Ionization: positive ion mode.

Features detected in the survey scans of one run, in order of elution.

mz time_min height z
536.516 15.41 4.3e1 -
165.990 15.41 4.1e1 -
576.551 15.41 3.5e1 -
598.622 15.41 2.0e1 -
601.439 15.41 1.2e1 -
145.956 15.42 5.0e1 -
526.532 15.42 3.7e1 -
117.960 15.42 2.1e1 -
656.600 15.42 1.9e1 -
136.019 15.42 1.4e1 -
604.579 15.42 3.7e1 -
621.605 15.42 2.5e1 -
505.255 15.42 2.2e1 -
535.514 15.42 2.0e1 -
603.548 15.42 1.7e1 -
443.335 15.42 1.5e1 -
113.516 15.42 1.4e1 -
542.571 15.42 1.3e1 -
109.519 15.42 1.2e1 -
538.532 15.43 4.8e1 -
638.631 15.43 2.3e1 -
652.665 15.43 2.3e1 -
552.545 15.44 5.8e1 -
590.557 15.44 4.4e1 -
558.503 15.44 2.1e1 -
167.990 15.44 1.6e1 -
583.586 15.44 1.6e1 -
217.106 15.44 1.3e1 -
186.983 15.45 5.1e1 -
520.474 15.45 2.5e1 -
600.535 15.45 2.5e1 -
614.567 15.45 2.3e1 -
672.625 15.45 1.9e1 -
146.984 15.46 2.7e1 -
630.601 15.46 2.5e1 -
673.643 15.46 1.6e1 -
339.338 15.46 1.2e1 -
486.495 15.46 1.2e1 -
137.963 15.46 1.1e1 -
550.528 15.47 5.0e1 -
606.592 15.47 4.4e1 -
534.500 15.47 3.6e1 -
511.495 15.47 1.7e1 -
619.609 15.47 1.6e1 -
125.977 15.47 1.2e1 -
575.534 15.47 1.9e1 -
124.964 15.47 1.3e1 -
618.598 15.48 3.7e1 -
610.620 15.48 3.2e1 -
539.541 15.48 2.5e1 -
586.535 15.48 2.0e1 -
144.983 15.49 6.3e1 -
634.618 15.49 4.4e1 -
223.985 15.49 3.8e1 -
103.959 15.49 2.3e1 -
528.537 15.49 1.7e1 -
678.661 15.49 1.6e1 -
566.558 15.50 5.4e1 -
646.611 15.50 2.8e1 -
532.480 15.50 2.7e1 -
649.641 15.50 2.6e1 -
648.635 15.50 2.6e1 -
628.563 15.50 2.0e1 -
555.555 15.50 1.7e1 -
531.259 15.50 1.3e1 -
574.534 15.51 3.8e1 -
582.593 15.51 3.6e1 -
661.665 15.51 2.0e1 -
224.994 15.51 1.4e1 -
620.616 15.52 4.1e1 -
580.582 15.52 3.9e1 -
522.492 15.52 3.6e1 -
146.981 15.52 3.0e1 -
569.577 15.52 1.9e1 -
369.295 15.52 1.2e1 -
112.520 15.53 6.2e1 -
562.528 15.53 5.2e1 -
524.511 15.53 4.7e1 -
496.477 15.53 3.5e1 -
648.643 15.53 3.4e1 -
688.667 15.53 2.2e1 -
537.516 15.53 2.1e1 -
413.274 15.53 1.3e1 -
638.645 15.53 3.2e1 -
591.560 15.53 2.3e1 -
140.964 15.53 2.1e1 -
149.023 15.53 1.2e1 -
507.275 15.54 4.9e1 -
536.522 15.54 4.9e1 -
568.570 15.54 4.6e1 -
548.504 15.54 3.7e1 -
636.631 15.54 3.2e1 -
525.511 15.54 3.2e1 -
564.546 15.55 5.5e1 -
441.320 15.55 5.1e1 -
567.563 15.55 3.1e1 -
521.476 15.55 1.8e1 -
183.965 15.55 1.3e1 -
618.578 15.56 3.3e1 -
546.498 15.56 2.8e1 -
637.637 15.56 2.5e1 -
642.578 15.56 2.0e1 -
601.548 15.56 1.6e1 -
101.008 15.57 2.6e1 -
676.681 15.57 2.3e1 -
715.199 15.57 2.2e1 -
927.228 15.57 2.1e1 -
113.965 15.57 1.5e1 -
341.902 15.57 1.3e1 -
620.608 15.58 4.9e1 -
583.598 15.58 2.5e1 -
555.555 15.58 2.5e1 -
651.656 15.58 1.8e1 -
223.987 15.58 3.6e1 -
674.645 15.58 2.4e1 -
542.554 15.58 1.9e1 -
607.595 15.59 3.3e1 -
532.476 15.59 2.1e1 -
182.192 15.59 2.0e1 -
537.522 15.59 1.7e1 -
580.577 15.60 5.6e1 -
622.622 15.60 4.5e1 -
245.886 15.60 3.4e1 -
520.478 15.60 3.4e1 -
560.511 15.60 3.1e1 -
670.625 15.60 2.3e1 -
561.517 15.60 2.0e1 -
493.442 15.60 1.3e1 -
550.529 15.61 6.0e1 -
646.621 15.61 3.8e1 -
658.619 15.61 2.4e1 -
589.541 15.61 2.4e1 -
574.523 15.62 3.3e1 -
558.513 15.62 1.8e1 -
569.566 15.62 1.6e1 -
928.235 15.62 1.6e1 -
597.612 15.62 1.4e1 -
609.595 15.63 3.0e1 -
549.513 15.63 1.8e1 -
617.420 15.64 5.1e1 -
634.620 15.64 5.0e1 -
601.402 15.64 2.6e1 -
663.637 15.64 2.0e1 -
598.628 15.64 1.8e1 -
113.962 15.64 1.3e1 -
644.613 15.64 3.4e1 -
142.994 15.64 3.3e1 -
621.616 15.64 3.0e1 -
565.548 15.64 2.7e1 -
638.652 15.64 2.4e1 -
383.263 15.64 2.2e1 -
518.466 15.64 1.5e1 -
381.236 15.64 1.3e1 -
495.477 15.64 1.3e1 -
552.550 15.65 5.1e1 -
610.612 15.65 4.6e1 -
407.338 15.65 4.2e1 -
534.495 15.65 3.3e1 -
637.642 15.65 2.3e1 -
659.616 15.65 1.8e1 -
633.607 15.65 1.7e1 -
424.362 15.65 1.1e1 -
170.094 15.65 1.0e1 -
604.576 15.66 4.9e1 -
594.593 15.66 4.8e1 -
574.533 15.66 2.9e1 -
618.419 15.66 2.0e1 -
624.635 15.67 3.1e1 -
650.650 15.68 4.3e1 -
692.694 15.68 2.3e1 -
563.532 15.68 2.3e1 -
401.283 15.68 2.2e1 -
480.449 15.68 1.9e1 -
244.887 15.68 1.8e1 -
667.679 15.68 1.1e1 -
614.555 15.69 3.0e1 -
535.483 15.69 2.3e1 -
635.631 15.69 2.2e1 -
690.664 15.69 2.1e1 -
357.256 15.69 2.0e1 -
672.650 15.69 1.5e1 -
640.667 15.69 1.5e1 -
533.456 15.69 1.3e1 -
552.542 15.69 6.5e1 -
186.979 15.69 4.0e1 -
565.553 15.69 3.4e1 -
800.534 15.69 1.7e1 -
794.562 15.69 1.6e1 -
566.564 15.70 6.1e1 -
634.609 15.70 5.2e1 -
536.509 15.70 4.8e1 -
609.611 15.70 3.4e1 -
101.511 15.70 2.8e1 -
156.990 15.70 1.5e1 -
112.082 15.70 1.2e1 -
171.148 15.70 1.2e1 -
538.525 15.71 6.2e1 -
676.673 15.71 3.0e1 -
182.190 15.71 2.2e1 -
575.532 15.71 2.0e1 -
